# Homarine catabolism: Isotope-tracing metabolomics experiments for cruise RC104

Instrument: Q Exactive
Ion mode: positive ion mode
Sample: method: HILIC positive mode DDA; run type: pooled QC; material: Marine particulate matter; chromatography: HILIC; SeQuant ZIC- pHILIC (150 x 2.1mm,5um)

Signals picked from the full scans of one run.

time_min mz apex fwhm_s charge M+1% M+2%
8.73 195.1221 8.2e3 48 - - -
8.73 137.1074 7.9e3 13 - - -
8.73 224.0707 7.7e3 33 - - -
8.73 160.1809 7.6e3 17 - - -
8.76 219.9894 2.0e4 32 - - -
8.76 209.0521 1.9e4 53 - - -
8.76 187.1078 1.8e4 56 - - -
8.76 95.0496 1.8e4 11 - - -
8.76 471.3543 1.7e4 23 - - -
8.76 373.2333 1.4e4 40 - - -
8.76 244.9346 1.0e4 36 - - -
8.76 82.5377 9.7e3 36 - - -
8.76 162.0947 9.2e3 7 - - -
8.76 284.9881 9.0e3 22 - - -
8.76 143.5245 7.3e3 15 - - -
8.78 120.9725 7.1e4 63 - - -
8.78 176.0918 4.8e4 18 - - -
8.78 221.0843 4.4e4 16 - - -
8.78 163.0980 3.8e4 21 - - -
8.78 155.9819 3.2e4 43 - - -
8.78 176.1049 3.0e4 21 - - -
8.78 170.1176 2.5e4 21 - - -
8.78 180.1182 2.1e4 19 - - -
8.78 168.0255 1.7e4 49 - - -
8.78 261.9462 1.6e4 41 - - -
8.78 179.1212 1.4e4 21 - - -
8.78 223.9867 1.3e4 30 - - -
8.78 171.9594 1.2e4 48 - - -
8.78 179.1045 9.9e3 15 - - -
8.78 82.0658 9.0e3 29 - - -
8.78 201.0871 7.1e3 15 - - -
8.80 180.1245 7.1e4 19 - - -
8.80 128.0708 6.9e4 30 - - -
8.80 206.0251 1.2e4 42 - - -
8.80 220.9196 1.2e4 34 - - -
8.80 84.0814 1.1e4 45 - - -
8.80 179.9968 1.0e4 30 - - -
8.80 253.9649 9.1e3 34 - - -
8.80 228.0801 8.7e3 12 - - -
8.80 188.9416 8.6e3 40 - - -
8.83 135.0302 4.2e4 16 - - -
8.83 237.9874 1.7e4 32 - - -
8.83 210.1099 1.7e4 16 - - -
8.83 239.0214 1.2e4 50 - - -
8.83 136.9463 1.1e4 44 - - -
8.83 208.0932 7.8e3 15 - - -
8.83 181.0478 7.8e3 47 - - -
8.83 112.0760 7.2e3 26 - - -
8.83 175.0358 6.9e3 7 - - -
8.85 215.0881 1.2e4 64 - - -
8.85 88.0399 1.1e4 21 - - -
8.85 191.1027 8.4e3 65 - - -
8.85 238.9881 7.8e3 18 - - -
8.85 255.0451 7.5e3 9 - - -
8.87 102.0918 5.0e4 49 - - -
8.87 190.0126 4.3e4 15 - - -
8.87 94.5461 3.9e4 23 - - -
8.87 265.1381 3.4e4 19 - - -
8.87 182.0786 3.0e4 15 - - -
8.87 182.0316 2.4e4 36 - - -
8.87 167.0678 2.3e4 36 - - -
8.87 221.0234 2.2e4 40 1 27 -
8.87 122.9700 1.3e4 29 - - -
8.87 226.9366 1.3e4 44 - - -
8.87 256.0791 1.2e4 15 - - -
8.87 121.9733 1.1e4 50 - - -
8.87 228.2323 1.0e4 74 - - -
8.87 213.1095 9.4e3 14 - - -
8.87 136.9499 8.5e3 43 - - -
8.87 245.9686 8.4e3 7 - - -
8.87 142.0863 7.5e3 12 - - -
8.87 105.0684 7.5e3 19 - - -
8.89 275.0910 2.6e4 70 - - -
8.89 139.0727 2.3e4 22 - - -
8.89 153.0408 2.1e4 22 - - -
8.89 202.9180 1.6e4 55 - - -
8.89 121.0399 1.5e4 12 - - -
8.89 256.2635 1.5e4 122 - - -
8.89 231.9830 1.4e4 30 - - -
8.89 198.0094 1.3e4 32 - - -
8.89 190.0506 1.2e4 12 - - -
8.89 117.0663 1.1e4 82 - - -
8.89 130.1340 9.8e3 122 - - -
8.89 198.0795 9.4e3 22 - - -
8.89 196.0207 9.1e3 9 - - -
8.89 172.1526 8.7e3 45 - - -
8.89 314.0011 8.3e3 12 - - -
8.89 120.0658 7.1e3 8 - - -
8.91 145.0722 6.5e4 9 - - -
8.91 156.9907 6.1e4 179 - - -
8.91 110.0353 2.5e4 20 - - -
8.91 180.1092 1.8e4 9 - - -
8.91 188.1282 1.5e4 34 - - -
8.91 294.2023 1.3e4 16 - - -
8.91 239.9849 8.5e3 12 - - -
8.91 272.1427 8.5e3 9 - - -
8.91 217.1071 8.2e3 69 - - -
8.91 131.0816 8.1e3 30 - - -
8.91 151.0965 7.1e3 37 - - -
8.94 195.9745 3.0e4 43 - - -
8.94 199.0415 1.9e4 33 - - -
8.94 183.0626 1.4e4 22 - - -
8.94 198.1120 1.2e4 22 - - -
8.94 172.0969 1.1e4 70 - - -
8.94 239.1593 1.1e4 15 - - -
8.94 154.0613 1.1e4 18 - - -
8.94 226.1802 8.5e3 72 - - -
8.96 237.1466 3.2e4 18 1 28 -
8.96 179.0849 2.8e4 10 - - -
8.96 183.0286 2.8e4 36 - - -
8.96 318.1121 2.2e4 46 - - -
8.96 95.0495 2.1e4 7 - - -
8.96 143.0396 1.6e4 73 - - -
8.96 225.0207 1.5e4 37 - - -
8.96 199.0061 1.4e4 29 - - -
8.96 240.1627 1.4e4 13 - - -
8.96 269.0105 1.1e4 48 - - -
8.96 213.1268 1.1e4 14 - - -
8.96 314.9978 1.0e4 33 - - -
8.96 137.9803 9.7e3 40 - - -
8.96 170.0647 9.3e3 8 - - -
8.96 213.0942 8.3e3 11 - - -
8.98 122.0314 4.1e4 15 - - -
8.98 313.0003 2.9e4 43 - - -
8.98 238.0935 1.3e4 37 - - -
8.98 236.0738 8.7e3 15 - - -
8.98 267.1551 6.7e3 8 - - -
8.98 130.1057 6.4e3 11 - - -
9.01 171.0764 1.6e4 12 - - -
9.01 173.0922 1.4e4 27 - - -
9.01 144.1383 1.3e4 51 - - -
9.01 115.9644 1.1e4 53 - - -
9.01 241.0188 8.7e3 11 - - -
9.01 192.1748 7.6e3 19 - - -
9.03 226.9463 1.8e4 12 - - -
9.03 258.9240 1.0e4 9 - - -
9.03 184.8857 1.0e4 8 - - -
9.03 112.0998 9.5e3 18 - - -
9.03 183.9220 9.0e3 7 - - -
9.03 224.1646 7.0e3 49 - - -
9.05 224.9484 1.6e4 11 - - -
9.05 315.1550 1.5e4 27 - - -
9.05 185.9199 1.3e4 8 - - -
9.05 244.9443 9.1e3 8 - - -
9.07 124.8975 4.8e4 51 - - -
9.07 147.9732 1.6e4 49 - - -
9.07 149.9713 1.4e4 54 - - -
9.07 142.8693 8.7e3 49 - - -
9.07 140.8713 8.3e3 28 - - -
9.07 349.7435 7.9e3 45 - - -
9.10 126.8954 4.6e4 56 - - -
9.10 288.8619 2.6e4 47 - - -
9.10 222.1336 1.1e4 37 - - -
9.10 167.9218 1.1e4 44 - - -
9.10 258.8576 6.7e3 22 - - -
9.12 183.1605 2.3e4 102 - - -
9.12 161.0961 2.2e4 14 - - -
9.12 248.9906 1.2e4 47 - - -
9.12 302.8415 7.5e3 8 - - -
9.12 65.0268 7.5e3 47 - - -
9.14 125.0711 9.6e3 60 - - -
9.14 610.6990 9.5e3 12 - - -
9.14 427.7860 8.7e3 26 - - -
9.14 117.1025 8.4e3 35 - - -
9.14 213.1235 8.3e3 64 - - -
9.14 536.1653 6.5e3 17 - - -
9.16 228.1343 3.1e4 19 - - -
9.16 199.1806 1.1e4 75 - - -
9.16 441.7409 1.0e4 35 - - -
9.16 193.1336 9.9e3 11 - - -
9.16 169.0608 8.4e3 17 - - -
9.19 285.9044 2.8e4 43 - - -
9.19 399.7548 2.6e4 20 - - -
9.19 281.9086 2.3e4 43 - - -
9.19 112.0621 1.9e4 21 - - -
9.19 339.8327 1.4e4 26 - - -
9.19 607.7420 1.4e4 11 - - -
9.19 263.0062 1.3e4 18 - - -
9.19 438.7834 1.1e4 24 - - -
9.19 261.0083 1.0e4 18 - - -
9.19 344.7880 1.0e4 43 - - -
9.19 242.8801 9.1e3 42 - - -
9.19 309.8721 8.2e3 15 - - -
9.19 448.6942 7.9e3 18 - - -
9.19 508.7912 7.5e3 13 - - -
9.21 130.0864 6.3e4 28 1 8 -
9.21 95.0496 2.6e4 26 - - -
9.21 395.7589 2.4e4 21 - - -
9.21 114.9868 2.2e4 15 - - -
9.21 605.7440 2.0e4 12 - - -
9.21 204.9646 1.6e4 47 - - -
9.21 202.9665 1.5e4 44 - - -
9.21 315.8452 1.3e4 28 - - -
9.21 401.7525 1.2e4 14 - - -
9.21 168.0656 1.1e4 47 - - -
9.21 445.7368 1.1e4 31 - - -
9.21 298.8062 8.5e3 26 - - -
9.21 213.0945 8.5e3 21 - - -
9.21 404.7099 7.4e3 20 - - -
9.21 423.7900 6.8e3 26 - - -
